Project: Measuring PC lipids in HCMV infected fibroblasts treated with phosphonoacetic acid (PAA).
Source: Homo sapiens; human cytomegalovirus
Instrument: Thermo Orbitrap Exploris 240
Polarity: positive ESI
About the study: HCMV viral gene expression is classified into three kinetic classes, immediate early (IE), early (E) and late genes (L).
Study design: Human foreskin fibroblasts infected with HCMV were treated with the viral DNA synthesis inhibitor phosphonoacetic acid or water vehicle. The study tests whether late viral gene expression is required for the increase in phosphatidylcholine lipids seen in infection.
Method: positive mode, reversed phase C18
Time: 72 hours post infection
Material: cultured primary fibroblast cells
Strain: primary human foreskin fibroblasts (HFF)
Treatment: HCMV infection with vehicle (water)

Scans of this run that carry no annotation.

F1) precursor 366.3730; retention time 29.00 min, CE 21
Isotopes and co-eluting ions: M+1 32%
strong (>30%): 366.3722
medium (5-30%): 66.0619 121.9653 121.9709

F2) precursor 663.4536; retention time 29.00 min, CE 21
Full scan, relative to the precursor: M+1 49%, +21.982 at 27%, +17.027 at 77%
strong (>30%): 83.0760 185.9089 295.2885 500.6772 607.3890 663.4490

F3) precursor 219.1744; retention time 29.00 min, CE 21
strong (>30%): 219.1744
medium (5-30%): 97.1220 100.0407 112.9560 145.0085 176.8615

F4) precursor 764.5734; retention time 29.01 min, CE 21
strong (>30%): 203.0853
medium (5-30%): 142.8544 187.1673 210.7756 320.9416 337.8542 356.8200 386.9913 525.0425 595.1123 628.2307 725.6614 758.6158

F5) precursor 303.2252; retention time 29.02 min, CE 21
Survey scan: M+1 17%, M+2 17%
strong (>30%): 62.0810 102.1278 132.9866 145.8800 299.7759

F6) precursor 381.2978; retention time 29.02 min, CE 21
strong (>30%): 88.3075 96.8615 102.2581 112.2507 150.2431 159.9915 234.6458 270.7407

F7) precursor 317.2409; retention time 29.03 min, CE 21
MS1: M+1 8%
strong (>30%): 102.1277 203.0851
medium (5-30%): 131.9805 253.2623 260.2436 299.1613

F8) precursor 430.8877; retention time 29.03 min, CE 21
strong (>30%): 98.9843 104.0480 158.9640 430.8867
medium (5-30%): 50.0331 151.0190 155.0639 264.8336 352.6585

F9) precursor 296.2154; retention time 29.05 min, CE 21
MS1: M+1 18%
strong (>30%): 203.0854 207.1855 296.2157
medium (5-30%): 56.0601 74.9819 90.9768 93.9975 125.1075 126.8821 127.0873 143.1184 149.1953 266.7563

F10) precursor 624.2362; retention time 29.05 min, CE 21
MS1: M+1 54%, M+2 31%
strong (>30%): 221.0841 239.0950 624.2359
medium (5-30%): 71.0236 116.0706 288.1260 295.1043 342.2291 554.4385

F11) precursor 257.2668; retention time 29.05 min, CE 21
strong (>30%): 257.2668
medium (5-30%): 122.9806 145.1807 238.9701

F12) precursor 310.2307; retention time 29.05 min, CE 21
strong (>30%): 203.0850 207.1857 310.2310
medium (5-30%): 123.9334 125.1075 137.0524 254.8239 262.3211 270.9716

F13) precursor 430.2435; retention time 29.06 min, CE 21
strong (>30%): 98.9843 158.9641 360.0299 430.2420
medium (5-30%): 294.8724 355.9778 378.9071

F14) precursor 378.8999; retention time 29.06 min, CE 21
strong (>30%): 68.9291 90.9417 177.9540

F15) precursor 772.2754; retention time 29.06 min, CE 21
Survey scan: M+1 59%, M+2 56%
strong (>30%): 203.0853 772.2745
medium (5-30%): 88.9117 136.9494 208.8820 221.0851 312.0257 603.3015 725.7645

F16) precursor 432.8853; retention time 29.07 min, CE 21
strong (>30%): 57.0177 98.9841 99.9753 432.8870

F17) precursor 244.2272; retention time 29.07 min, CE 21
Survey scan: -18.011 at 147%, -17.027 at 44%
strong (>30%): 56.0126 58.0031 69.9334 93.0345 115.1319 119.9794 135.0904 139.8404 153.1389 212.2021 244.2274

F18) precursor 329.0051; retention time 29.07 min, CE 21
strong (>30%): 61.9289 142.1529 205.9359 237.1820

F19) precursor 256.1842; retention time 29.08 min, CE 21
strong (>30%): 256.1841
medium (5-30%): 194.0096 203.0852
weak (<5%): 51.0792 55.0379 76.9752 119.9788

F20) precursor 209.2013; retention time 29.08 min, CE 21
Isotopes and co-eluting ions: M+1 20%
strong (>30%): 209.2012
weak (<5%): 52.9357 65.9643 67.9648

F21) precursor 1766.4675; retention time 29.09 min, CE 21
strong (>30%): 165.1601 217.3891 257.7892 270.0974 322.9837 335.4326 489.5967 537.6780 575.6306 655.7523 727.2384 731.1109 787.2394 975.9832 1077.5273

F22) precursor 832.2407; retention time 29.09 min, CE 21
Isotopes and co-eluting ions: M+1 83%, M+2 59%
strong (>30%): 355.0699 832.2397
medium (5-30%): 167.0560 203.0857 221.0844 239.0954 281.0506 299.0610 311.6967 359.0283 415.0371 543.2491 625.9708
weak (<5%): 192.9379 234.8935 329.9708

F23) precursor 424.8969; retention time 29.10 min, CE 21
strong (>30%): 158.9639 202.0781
medium (5-30%): 65.9200 186.1617 241.8459 313.2503 327.1071 408.3539 424.8963

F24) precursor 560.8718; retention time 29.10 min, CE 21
strong (>30%): 133.9711 158.9646 202.0780
medium (5-30%): 61.9111 92.1283 134.9764 216.0764 319.1086 415.6578 498.2550 514.7971 515.7396 546.8858 552.2255

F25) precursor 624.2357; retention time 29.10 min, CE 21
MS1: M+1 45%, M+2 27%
strong (>30%): 202.0778
medium (5-30%): 66.7728 82.9380 88.2722 89.7643 136.8154 140.6156 153.2617 183.6756 197.1234 232.6517 234.3710

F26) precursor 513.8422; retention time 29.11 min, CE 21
strong (>30%): 202.0776
medium (5-30%): 96.8702 143.1763 493.9588

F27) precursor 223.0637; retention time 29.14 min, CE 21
strong (>30%): 202.0774 223.0638
medium (5-30%): 149.0234

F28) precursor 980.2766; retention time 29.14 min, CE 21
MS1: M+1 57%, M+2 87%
strong (>30%): 202.0781 980.2831
medium (5-30%): 174.1970 184.0419 203.0820 434.3217 840.0112

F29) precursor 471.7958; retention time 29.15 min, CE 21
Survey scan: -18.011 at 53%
strong (>30%): 318.7744 323.0093 364.8539 380.3860

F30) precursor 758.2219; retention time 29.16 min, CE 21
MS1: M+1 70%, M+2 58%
strong (>30%): 758.2212
medium (5-30%): 149.0448 221.0844 225.0431 239.0950 281.0515 299.0614 355.0706 359.0286 415.0365 429.0886 503.1078
weak (<5%): 167.0557 341.0182 344.9765 459.4203 475.7406 518.7205

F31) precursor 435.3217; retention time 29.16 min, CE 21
strong (>30%): 58.8678 64.9089 72.2050 73.1940 78.5234 81.2858 222.5848

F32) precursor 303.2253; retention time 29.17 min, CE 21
strong (>30%): 102.1279 197.2058 247.0565 248.0314

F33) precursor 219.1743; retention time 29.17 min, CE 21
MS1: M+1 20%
strong (>30%): 203.0852 219.1743
medium (5-30%): 80.9069

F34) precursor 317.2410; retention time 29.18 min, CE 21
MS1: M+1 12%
strong (>30%): 102.1278 174.1817 299.1631
medium (5-30%): 117.0619 244.8819

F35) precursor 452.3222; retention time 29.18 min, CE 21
strong (>30%): 171.9564 205.7796 264.8258 374.2792 443.4003 452.3220

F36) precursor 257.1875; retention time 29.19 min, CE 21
strong (>30%): 257.1883
medium (5-30%): 141.8363 195.0119

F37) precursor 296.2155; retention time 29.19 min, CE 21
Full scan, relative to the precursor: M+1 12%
strong (>30%): 207.1855 296.2153
medium (5-30%): 84.8744 85.1202 90.9767 125.1075 193.8903 281.0509
weak (<5%): 76.0104

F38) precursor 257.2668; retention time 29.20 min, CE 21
strong (>30%): 257.2668
medium (5-30%): 56.9612 60.0865 92.9454 149.9574 222.0740 225.0819

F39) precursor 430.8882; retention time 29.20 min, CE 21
strong (>30%): 158.9640 203.0858
medium (5-30%): 98.9840 114.8502 202.1367 312.8357 361.0269

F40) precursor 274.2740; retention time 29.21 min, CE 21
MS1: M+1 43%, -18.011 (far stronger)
strong (>30%): 274.2742
medium (5-30%): 60.1764 67.9668 75.8571 84.4532 95.2034 98.5194 120.8186

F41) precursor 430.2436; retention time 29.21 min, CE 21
strong (>30%): 158.9642 203.0850
medium (5-30%): 52.9726 58.0104 71.0056 86.9495 98.9843 143.8355 148.8840 175.8733 208.9529 360.0289 430.2452

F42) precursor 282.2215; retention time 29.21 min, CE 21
strong (>30%): 90.9767 203.0853 282.2216

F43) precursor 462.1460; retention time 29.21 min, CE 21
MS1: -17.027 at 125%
strong (>30%): 203.0855
medium (5-30%): 61.0317 63.8863 102.8881 161.0146 242.1425 442.6771

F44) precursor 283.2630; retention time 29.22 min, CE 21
strong (>30%): 203.0850 283.2631
medium (5-30%): 61.0779 90.9761 120.9693 120.9761 174.9709 240.1648 249.3138 265.2566

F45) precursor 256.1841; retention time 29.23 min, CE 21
strong (>30%): 256.1841
medium (5-30%): 194.0092 203.0858
weak (<5%): 114.9251 137.8494

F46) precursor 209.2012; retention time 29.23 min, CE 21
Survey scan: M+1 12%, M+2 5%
strong (>30%): 209.2012
weak (<5%): 63.9691 76.9108 77.0357 84.0545 118.8926 129.0361

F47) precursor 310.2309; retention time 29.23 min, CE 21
strong (>30%): 125.1072 207.1855 310.2316
medium (5-30%): 57.9976 84.1029 217.8509

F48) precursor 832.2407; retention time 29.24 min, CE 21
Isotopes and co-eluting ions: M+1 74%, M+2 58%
strong (>30%): 203.0858 355.0698 832.2406
medium (5-30%): 106.9620 221.0845 239.0952 281.0506 289.8045 299.0610 359.0285 429.0881 666.6677
weak (<5%): 287.8647 494.0305 563.6190 611.8918

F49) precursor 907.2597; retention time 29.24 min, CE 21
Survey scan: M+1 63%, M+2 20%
strong (>30%): 113.0610 171.9263 203.0699 216.1641 222.0359 223.2782 376.3097 429.0860 515.1532 539.8195 851.7647

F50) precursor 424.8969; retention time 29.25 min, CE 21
strong (>30%): 158.9642 424.8960
medium (5-30%): 72.9096 152.8255

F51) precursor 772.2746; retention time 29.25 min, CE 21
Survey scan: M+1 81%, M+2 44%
strong (>30%): 203.0852
medium (5-30%): 117.9181 129.1308 162.9451 216.2525 677.8480 721.6475 772.2718

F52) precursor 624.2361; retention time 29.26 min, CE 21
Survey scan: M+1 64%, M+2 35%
strong (>30%): 221.0843 369.1206 624.2355
medium (5-30%): 295.1031 310.7723 327.7714 375.8466 464.9608 594.8563

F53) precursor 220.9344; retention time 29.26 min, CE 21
strong (>30%): 90.9768 203.0853
medium (5-30%): 50.0733 107.0065 109.0358

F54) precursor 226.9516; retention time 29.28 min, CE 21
strong (>30%): 203.0850
medium (5-30%): 69.0950 90.9766 154.1585 162.0162 221.8959

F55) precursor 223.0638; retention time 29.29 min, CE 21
strong (>30%): 149.0233 223.0636
medium (5-30%): 203.8592

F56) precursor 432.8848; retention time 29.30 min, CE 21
strong (>30%): 98.9844 203.0851
medium (5-30%): 81.9514 97.9881 182.9711 186.8662 207.2156 221.2827 230.8234 432.8829

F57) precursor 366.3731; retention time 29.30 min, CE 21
strong (>30%): 366.3733
medium (5-30%): 53.3854 55.1183 79.5377 81.2994 109.6424 141.6810 168.2187 185.6871 227.8003

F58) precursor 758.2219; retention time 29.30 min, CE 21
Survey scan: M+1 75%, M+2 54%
strong (>30%): 299.0619 758.2216
medium (5-30%): 149.0450 221.0836 225.0425 239.0947 281.0503 341.0181 355.0702 359.0288 415.0377 429.0869 503.1063
weak (<5%): 93.9952 150.1889 167.0555 344.9753 429.0562

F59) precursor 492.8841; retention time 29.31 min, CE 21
strong (>30%): 102.1276
medium (5-30%): 69.8924 97.8835 142.0203 144.8628 158.9642 203.0855 223.0262 331.9998 492.8842

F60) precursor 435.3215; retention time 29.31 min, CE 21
strong (>30%): 202.0775
medium (5-30%): 86.0068 203.0842 382.8657 385.9407

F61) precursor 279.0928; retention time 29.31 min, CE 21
strong (>30%): 149.0233 279.0934
medium (5-30%): 57.0699 82.9487 167.0340 213.9075 223.0748 234.8830 251.0701

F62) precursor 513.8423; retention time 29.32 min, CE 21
strong (>30%): 90.0247 161.0164 203.0858 409.0200

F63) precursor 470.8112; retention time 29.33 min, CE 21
strong (>30%): 60.7297 61.0101 75.2323 103.0273 103.4756 137.3388 194.3404 201.3783 210.0578

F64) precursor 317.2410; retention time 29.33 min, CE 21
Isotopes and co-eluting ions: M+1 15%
strong (>30%): 102.1277 202.0775
medium (5-30%): 52.9918 113.8761 121.0302 164.8830 165.8725 186.0692 203.0823 246.9448 268.2265

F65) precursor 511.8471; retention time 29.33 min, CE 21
strong (>30%): 90.8725 118.1250 250.1979 323.0329 432.3557

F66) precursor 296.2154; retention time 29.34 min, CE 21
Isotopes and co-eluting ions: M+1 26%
strong (>30%): 207.1854 296.2150
medium (5-30%): 90.9766 125.1071 203.0855

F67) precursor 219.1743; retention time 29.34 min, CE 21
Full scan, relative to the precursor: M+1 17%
strong (>30%): 219.1742
medium (5-30%): 62.9070 101.9192 163.9290

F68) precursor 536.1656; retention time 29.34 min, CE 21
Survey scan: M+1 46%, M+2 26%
strong (>30%): 57.0410 64.0479 75.0958 76.0590 124.8764 141.0581 149.0446 179.9474 197.0788 281.0517 299.0617 326.0902 536.1643

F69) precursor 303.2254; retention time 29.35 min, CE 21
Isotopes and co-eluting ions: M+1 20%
strong (>30%): 102.1278
medium (5-30%): 103.8669 150.0334

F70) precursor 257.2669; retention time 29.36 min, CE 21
strong (>30%): 257.2668
medium (5-30%): 60.0090 61.0634 94.0968 135.8349 163.9905 218.8915 253.1459

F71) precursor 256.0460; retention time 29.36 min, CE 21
strong (>30%): 194.0092 203.0855 256.0462
medium (5-30%): 58.9681 72.9354 96.8668 142.9614 207.8414

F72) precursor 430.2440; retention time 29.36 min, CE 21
strong (>30%): 98.9842 158.9638 430.2423
medium (5-30%): 242.2139

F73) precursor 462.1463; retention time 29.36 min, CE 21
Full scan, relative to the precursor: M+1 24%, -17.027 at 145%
strong (>30%): 53.0332 56.0840 82.0634 103.0435 140.9820 167.8771 242.8016 312.8024 383.8093

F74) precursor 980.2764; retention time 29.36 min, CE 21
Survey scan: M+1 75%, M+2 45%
strong (>30%): 218.9401 220.8015 549.0362 605.6785 919.9584
